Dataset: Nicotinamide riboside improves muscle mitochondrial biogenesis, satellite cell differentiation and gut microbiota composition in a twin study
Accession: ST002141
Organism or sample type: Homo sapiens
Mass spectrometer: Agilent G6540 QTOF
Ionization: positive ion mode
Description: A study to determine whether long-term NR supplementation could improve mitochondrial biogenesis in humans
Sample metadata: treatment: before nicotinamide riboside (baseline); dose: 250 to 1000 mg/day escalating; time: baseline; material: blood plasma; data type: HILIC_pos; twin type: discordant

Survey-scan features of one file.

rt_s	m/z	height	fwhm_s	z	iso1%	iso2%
331	242.223	4.3e2	14	-	-	-
331	378.327	4.1e2	11	-	-	-
331	80.947	1.4e3	15	-	-	-
331	225.130	9.4e2	3	-	-	-
331	227.175	6.6e2	4	-	-	-
331	145.049	6.5e2	10	-	-	-
331	377.321	6.3e2	6	-	-	-
331	407.334	4.6e2	15	-	-	-
332	501.198	1.8e3	19	-	-	-
332	138.058	9.5e2	21	-	-	-
332	265.023	8.1e2	4	-	-	-
332	171.185	5.2e2	10	-	-	-
332	202.070	5.2e2	3	-	-	-
332	128.079	4.3e2	6	-	-	-
332	282.277	4.2e2	7	-	-	-
332	273.218	1.6e3	3	-	-	-
332	376.298	8.5e2	4	-	-	-
332	599.240	5.7e2	4	-	-	-
332	105.074	4.6e2	21	-	-	-
333	56.049	1.1e3	4	-	-	-
333	173.128	9.1e2	4	-	-	-
333	571.456	5.6e2	9	-	-	-
333	167.012	5.5e2	13	-	-	-
334	406.330	8.1e2	6	-	-	-
334	212.175	5.6e2	10	-	-	-
334	160.181	5.3e2	11	-	-	-
334	409.372	4.9e2	9	-	-	-
334	172.107	4.6e2	4	-	-	-
334	224.176	4.4e2	6	-	-	-
334	90.934	4.2e2	4	-	-	-
334	143.081	2.3e3	3	-	-	-
334	189.087	5.5e2	8	-	-	-
335	294.999	1.6e3	3	-	-	-
335	239.149	6.7e2	8	-	-	-
335	272.233	5.0e2	5	-	-	-
335	398.033	2.6e3	2	-	-	-
335	420.014	2.3e3	2	-	-	-
335	441.996	1.6e3	3	-	-	-
335	463.979	9.4e2	2	-	-	-
335	143.048	8.3e2	2	-	-	-
335	336.314	7.2e2	5	-	-	-
335	132.076	6.1e2	3	-	-	-
335	128.017	4.9e2	2	-	-	-
335	692.024	4.4e2	2	-	-	-
336	148.004	1.5e3	3	-	-	-
336	382.380	1.2e3	8	-	-	-
336	316.983	1.2e3	3	-	-	-
336	537.539	6.8e2	6	-	-	-
336	670.275	4.7e2	2	-	-	-
336	312.324	4.0e2	6	-	-	-
337	145.985	5.8e2	7	-	-	-
337	114.066	5.2e2	4	-	-	-
338	142.097	6.7e2	8	-	-	-
338	170.127	5.1e2	8	-	-	-
339	707.488	5.3e2	8	1	67	-
339	89.060	4.2e2	8	-	-	-
339	169.095	4.0e2	4	-	-	-
339	199.130	1.7e3	8	-	-	-
339	230.096	1.3e3	3	-	-	-
340	158.964	1.9e3	4	-	-	-
340	413.267	1.9e3	4	-	-	-
340	140.069	1.6e3	2	-	-	-
340	144.063	1.3e3	3	-	-	-
340	360.324	9.9e2	2	-	-	-
340	548.292	6.1e2	3	-	-	-
340	90.976	2.1e3	3	-	-	-
340	294.939	1.3e3	2	-	-	-
340	362.926	1.1e3	2	-	-	-
340	217.153	5.9e2	2	-	-	-
340	559.517	4.3e2	3	-	-	-
340	450.317	4.1e2	4	-	-	-
341	250.178	1.2e3	5	-	-	-
341	173.080	7.5e2	6	-	-	-
341	208.135	6.4e2	16	-	-	-
341	127.050	4.1e2	4	-	-	-
342	242.284	2.6e3	95	-	-	-
342	277.090	9.5e2	4	-	-	-
342	129.102	6.5e2	6	-	-	-
342	453.397	5.3e2	59	-	-	-
342	316.319	4.2e2	8	-	-	-
342	501.199	3.9e2	5	-	-	-
342	350.326	1.7e3	59	-	-	-
342	129.065	9.9e2	2	-	-	-
342	584.472	8.6e2	16	-	-	-
342	138.058	6.6e2	4	-	-	-
342	223.152	4.8e2	4	-	-	-
343	312.361	5.5e2	39	-	-	-
343	784.526	6.6e2	6	1	66	-
343	167.014	4.8e2	4	-	-	-
343	333.299	4.6e2	5	-	-	-
345	130.159	2.2e3	41	-	-	-
345	56.049	1.3e3	5	-	-	-
345	237.172	7.2e2	6	-	-	-
345	212.145	7.1e2	15	-	-	-
345	317.056	5.1e2	15	-	-	-
345	409.369	4.9e2	12	-	-	-
345	557.449	4.8e2	9	-	-	-
345	378.323	4.4e2	21	-	-	-
345	168.122	7.4e2	13	-	-	-
345	185.166	4.1e2	6	-	-	-
